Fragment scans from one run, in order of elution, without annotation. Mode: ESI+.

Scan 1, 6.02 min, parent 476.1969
133.1209	42
230.1201	44
327.2581	38
340.3813	40
372.1705	40
387.9305	40
442.0605	42
473.2126	71
473.9987	40
474.2152	100

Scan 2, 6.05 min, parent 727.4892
307.2204	58
352.6623	22
360.8499	25
442.0649	38
444.0847	100
444.2669	25
445.0868	37
446.0863	71
447.0916	33
448.0828	42

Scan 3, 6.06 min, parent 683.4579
179.0648	46
295.1844	69
307.2253	65
396.2471	100
397.2864	62
398.2658	87
402.2265	45
429.8318	42
532.2841	42
663.7916	47

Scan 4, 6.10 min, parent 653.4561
305.1798	26
307.2210	22
323.1873	100
341.1991	71
359.2119	23
368.2553	31
369.1945	30
369.2607	40
387.2050	22
607.4188	33

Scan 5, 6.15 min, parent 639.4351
294.8618	11
307.2169	11
349.2209	12
352.2923	11
353.2661	100
354.2650	18
356.2393	11
357.2379	12
434.0343	12
480.1677	12

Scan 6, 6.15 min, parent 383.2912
105.0679	6
164.1011	7
197.0761	29
206.1137	7
302.1344	6
307.2232	100
308.2278	21
313.1690	6
317.1652	6
342.2026	7

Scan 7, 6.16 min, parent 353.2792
111.0823	82
123.0848	83
133.0335	78
179.1795	100
197.0492	71
278.2072	71
285.1767	86
290.0866	98
325.1945	85
351.2464	75

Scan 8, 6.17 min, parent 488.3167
105.0741	47
193.0880	68
207.2125	49
246.1189	48
307.2277	66
332.1838	61
347.2193	53
350.0883	52
391.2330	69
419.1786	100

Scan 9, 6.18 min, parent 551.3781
234.1774	38
265.1887	36
276.1065	43
301.0459	38
345.1714	36
386.1604	42
394.0064	43
452.1916	38
513.6107	39
549.3796	100

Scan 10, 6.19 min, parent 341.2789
109.0985	82
116.0602	77
149.1407	77
195.0456	89
199.1513	80
203.0820	82
223.1390	100
241.1145	100
285.1519	93
339.2470	100

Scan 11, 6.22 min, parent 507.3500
186.1513	73
200.0778	63
220.9320	100
308.2206	64
341.2697	68
362.6665	71
396.2410	63
461.1351	79
467.0392	75
489.2507	63

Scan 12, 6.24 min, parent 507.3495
186.0855	89
190.1317	96
244.1119	89
258.0341	93
285.0909	89
323.2016	91
396.2452	93
421.2221	89
488.2346	93
493.3715	100

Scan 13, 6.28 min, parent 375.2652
101.0513	73
121.0923	55
233.1155	57
241.1081	52
260.9132	61
288.1169	56
307.2222	100
313.1620	53
357.7036	63
360.2377	53

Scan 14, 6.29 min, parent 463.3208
155.0261	66
259.1833	67
268.1486	83
323.1946	91
334.2661	100
338.8587	72
348.2323	78
367.1559	66
377.1899	79
429.0441	78

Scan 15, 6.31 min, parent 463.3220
141.0524	85
155.0261	85
211.1359	78
221.2194	75
268.1633	84
335.1882	100
353.1897	87
362.8984	87
364.8651	85
405.6669	76

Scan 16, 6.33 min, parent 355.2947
66.9099	70
100.9875	49
133.0842	49
165.0921	52
199.0352	55
235.9720	62
314.1848	50
336.2594	50
352.8163	50
353.2692	100

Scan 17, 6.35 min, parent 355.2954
144.0466	42
159.1196	40
166.0422	40
188.1121	42
227.1273	55
245.0961	40
279.1877	55
322.1905	42
332.0064	40
353.2660	100

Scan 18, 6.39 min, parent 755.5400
240.1079	8
334.2673	40
335.2750	15
431.1122	9
444.2285	100
445.2319	33
446.2412	52
447.2376	15
448.2416	20
449.2435	10

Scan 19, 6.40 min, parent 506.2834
227.0939	41
228.0974	33
234.0286	27
263.0666	58
265.0660	33
295.0549	25
304.0670	72
306.0736	28
488.2548	68
504.2440	100

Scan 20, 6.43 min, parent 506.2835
227.0899	42
228.0980	46
263.0680	59
265.0629	68
292.0691	34
297.0611	33
474.2385	30
488.2488	39
490.2456	32
504.2523	100

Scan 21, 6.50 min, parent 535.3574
176.1182	54
208.0901	50
237.1410	85
332.2201	100
334.3929	52
349.7196	55
394.1169	62
457.6634	51
464.2956	82
473.1893	54

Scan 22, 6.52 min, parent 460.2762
133.1092	38
417.1068	39
419.2477	35
426.0433	45
427.2773	40
428.0527	100
445.2747	38
457.2418	46
457.3109	36
458.3234	39

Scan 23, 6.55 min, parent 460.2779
167.1005	77
176.9964	75
191.0048	85
207.1754	77
295.1562	100
334.2621	100
353.9947	89
387.2526	75
399.6684	77
426.0075	86

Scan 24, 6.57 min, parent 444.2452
149.0969	40
185.0571	47
210.1164	50
331.2220	81
334.2076	57
369.2122	52
389.9283	41
408.2514	100
421.2025	40
441.3041	46

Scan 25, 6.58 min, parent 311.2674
97.1013	5
102.8520	4
109.0985	7
171.1538	4
199.0688	4
231.1659	4
231.2102	5
238.2551	5
280.2609	100
281.2652	10

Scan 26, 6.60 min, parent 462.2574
137.0181	13
155.1078	11
324.0824	12
333.2726	11
397.1729	12
427.1454	12
436.2305	11
459.9865	11
460.1919	21
460.2574	100

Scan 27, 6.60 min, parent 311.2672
109.1004	9
198.1821	7
207.1740	8
227.1703	8
240.0152	8
271.3153	7
274.9467	7
280.2620	100
281.2651	11
309.1243	7

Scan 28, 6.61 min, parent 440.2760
149.0505	22
184.0636	22
203.0647	23
368.3249	26
406.2473	26
407.2503	39
408.2302	100
409.2356	44
410.2262	79
411.2415	22

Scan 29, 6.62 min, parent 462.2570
110.0211	12
160.9067	12
284.2043	14
343.2065	12
366.1506	12
379.8070	13
389.0044	13
459.1474	15
460.1989	25
460.2560	100

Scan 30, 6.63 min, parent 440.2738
148.0752	57
149.0592	44
166.0890	43
171.0571	42
178.7985	43
185.0347	41
210.0525	45
376.8301	45
382.6711	43
408.2360	100

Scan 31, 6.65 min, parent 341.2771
181.0946	100
201.1321	80
207.1721	78
219.0811	78
225.1320	91
233.1973	82
255.9569	76
263.1166	82
300.1586	78
335.0588	96

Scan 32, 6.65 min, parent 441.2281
194.0542	54
197.0964	49
267.1448	58
347.2855	47
363.8578	51
406.2554	100
408.2269	48
421.1771	54
426.2449	48
439.1367	55

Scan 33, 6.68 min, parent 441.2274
129.0734	41
157.0920	43
166.0853	44
196.0805	41
203.9191	39
262.7969	39
350.3111	59
400.2166	50
406.2395	65
408.2429	100

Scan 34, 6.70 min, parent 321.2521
109.1190	34
169.1233	32
171.1404	35
235.0855	35
277.2350	33
279.2285	100
299.6795	33
304.1684	32
319.1779	32
319.2135	37

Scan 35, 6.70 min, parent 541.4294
198.1904	73
300.1586	72
375.9767	80
404.4766	100
430.3969	83
444.6804	97
459.8113	75
485.3306	94
493.4862	78
498.4951	77

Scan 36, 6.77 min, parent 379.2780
105.0691	52
184.1068	100
193.1118	42
328.2680	32
347.2355	98
347.7352	42
348.2413	50
363.2479	32
366.2079	65
367.2157	30

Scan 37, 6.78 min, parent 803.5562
366.2094	4
382.2719	20
383.2731	6
398.2349	9
399.2399	4
416.2465	5
444.2405	100
445.2439	25
446.2452	9
448.2367	4

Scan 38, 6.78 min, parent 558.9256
347.2383	17
347.7367	5
363.2499	15
363.7470	9
379.2631	100
379.3266	5
379.7628	61
380.2642	28
381.2620	7
398.2349	5

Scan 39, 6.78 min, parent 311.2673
93.0761	28
127.0779	22
132.9921	22
241.0771	23
273.0688	23
280.2628	100
281.2618	49
282.1382	27
298.1863	24
309.2040	24

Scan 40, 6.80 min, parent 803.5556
287.1481	11
328.8908	9
348.2867	20
382.2700	39
383.2766	14
444.2377	100
445.2416	29
446.2406	19
447.3205	10
448.2260	11

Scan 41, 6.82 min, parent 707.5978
348.2867	28
349.2885	6
382.2713	100
383.2735	22
384.2762	2

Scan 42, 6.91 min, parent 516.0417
359.3393	12
383.2749	12
413.2624	12
478.0492	67
479.0482	22
480.0436	100
481.0424	37
482.0451	37
484.0424	24
514.0231	32

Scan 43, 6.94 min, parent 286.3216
175.1502	17
183.1227	15
199.0322	12
206.9834	13
229.8724	13
236.1216	12
248.0430	13
269.9012	13
284.2949	57
284.3305	100

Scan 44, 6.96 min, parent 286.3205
97.0999	13
138.0966	15
231.2139	15
243.0434	13
244.1181	13
244.2519	12
261.1511	13
267.1580	16
268.3021	28
284.3308	100

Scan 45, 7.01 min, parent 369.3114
211.0610	10
270.1631	10
271.3257	11
293.2787	13
303.2916	10
342.8793	12
351.2440	11
364.8274	10
367.2802	100
367.7299	10

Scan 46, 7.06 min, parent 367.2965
314.2184	100
325.2333	94
334.7496	92
341.1976	89

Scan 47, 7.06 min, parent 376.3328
263.1718	49
272.1980	43
288.1946	50
311.2498	100
312.9156	47
336.7591	53
337.1500	45
341.2224	46
354.9123	53
373.2267	57

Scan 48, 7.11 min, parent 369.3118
105.0680	3
127.8667	3
158.9588	3
221.9779	3
267.1680	3
285.0577	3
292.1717	4
316.0959	3
367.1688	4
367.2809	100

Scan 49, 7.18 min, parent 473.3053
170.0591	81
268.9566	69
348.1580	83
403.1411	75
405.6947	82
431.0954	100
447.0510	78
449.0648	83
455.3456	72
471.4027	74

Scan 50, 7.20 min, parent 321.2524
97.0933	29
121.9677	31
135.1306	32
165.1225	31
167.1054	31
279.2276	100
280.2324	40
299.0530	37
301.2322	31
309.1841	29

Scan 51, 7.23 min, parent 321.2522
135.1158	100
147.1180	73
149.0945	62
153.0846	64
167.1443	63
177.1270	79
207.0208	73
277.2191	90
279.2329	79
280.2354	95

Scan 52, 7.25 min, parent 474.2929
174.1324	100
202.7872	78
213.0636	78
268.9408	78
294.9066	93
298.1695	97
311.0983	78
337.9035	80
438.2704	95
472.2535	83

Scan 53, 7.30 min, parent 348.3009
121.0639	94
138.0918	74
142.1589	52
173.1299	58
209.1496	44
210.1859	63
212.2047	100
250.2204	61
319.1256	44
335.2915	76

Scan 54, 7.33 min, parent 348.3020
142.1586	64
151.1478	63
177.1289	72
183.8184	74
195.1347	63
209.1493	63
212.2031	78
226.1760	89
304.9751	65
335.2879	100

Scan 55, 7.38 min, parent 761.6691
178.1154	5
262.1766	62
263.1799	16
374.3008	9
375.2963	6
390.2758	5
392.3131	100
393.3147	45
394.3169	5
396.2859	37

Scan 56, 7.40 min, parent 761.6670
262.1775	21
263.1780	4
274.9334	3
374.3046	6
392.3134	100
393.3160	22
394.3205	6
396.2843	20
396.3636	3
397.2879	5

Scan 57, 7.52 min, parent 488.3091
191.1101	32
194.9537	27
205.0750	28
216.0078	34
294.9098	28
344.2623	28
372.2968	29
392.3211	26
485.1098	65
486.1108	100

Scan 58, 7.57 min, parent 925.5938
474.2741	100
475.2752	31
476.2708	36
477.2715	9
922.0113	5

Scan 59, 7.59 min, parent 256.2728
102.0862	56
133.9140	62
178.0753	54
186.1893	54
189.1668	100
207.1734	55
221.0238	55
226.7415	56
235.0764	67
241.1326	67

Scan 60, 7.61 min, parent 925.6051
395.2632	8
474.2743	100
475.2752	54
476.2697	32
477.2783	15
722.3045	9
742.0418	7
867.4942	8
922.0176	31
923.0029	11

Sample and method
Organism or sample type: Cyanobacteria
Acquired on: maXis
Preparation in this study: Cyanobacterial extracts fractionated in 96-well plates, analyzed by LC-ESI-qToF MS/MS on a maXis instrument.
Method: LC-ESI-qToF MS/MS, maXis
Title: Cyanobacteria
